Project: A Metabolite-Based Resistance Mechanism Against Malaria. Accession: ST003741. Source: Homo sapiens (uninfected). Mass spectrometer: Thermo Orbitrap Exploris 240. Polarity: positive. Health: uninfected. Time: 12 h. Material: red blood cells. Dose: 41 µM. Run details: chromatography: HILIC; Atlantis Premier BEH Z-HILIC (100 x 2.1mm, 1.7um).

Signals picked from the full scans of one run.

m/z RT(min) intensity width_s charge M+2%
461.3580 5.56 1.6e5 22 - -
133.0987 5.56 1.4e5 6 - -
275.0534 5.56 8.4e4 19 - -
321.1113 5.56 6.3e4 9 - -
175.0863 5.56 6.2e4 11 - -
447.2021 5.56 5.7e4 11 - -
181.9880 5.57 8.0e4 77 - -
219.1701 5.57 6.3e4 12 - -
192.0395 5.57 5.2e4 19 - -
144.0942 5.59 1.1e5 24 - -
234.0268 5.59 8.8e4 20 - -
92.1101 5.60 5.8e5 14 - -
748.2734 5.60 1.3e5 20 1 -
368.2191 5.60 7.9e4 14 - -
133.0988 5.62 1.7e5 7 - -
309.1782 5.62 1.2e5 11 - -
341.0976 5.62 6.5e4 20 - -
177.1312 5.64 4.0e5 10 - -
132.1058 5.64 2.1e5 8 - -
138.1156 5.64 2.1e5 17 - -
69.0698 5.64 1.7e5 15 - -
132.1071 5.64 1.2e5 14 - -
319.2223 5.64 1.1e5 14 - -
325.1519 5.64 7.6e4 12 - -
423.1692 5.64 6.5e4 8 - -
130.0862 5.65 1.9e5 21 - -
139.1224 5.65 1.3e5 5 - -
759.2698 5.65 1.2e5 18 - -
260.0528 5.65 9.1e4 11 - -
84.0802 5.65 9.0e4 18 - -
279.1336 5.67 2.8e5 14 1 -
122.0710 5.67 1.5e5 17 - -
244.0789 5.67 7.6e4 14 - -
276.1009 5.68 5.4e5 22 - -
288.1995 5.68 4.9e5 13 1 -
145.0987 5.68 4.3e5 17 1 -
408.2059 5.70 2.8e5 11 1 -
274.1217 5.70 1.6e5 20 - -
314.0568 5.70 6.6e4 18 - -
309.1184 5.70 5.5e4 24 - -
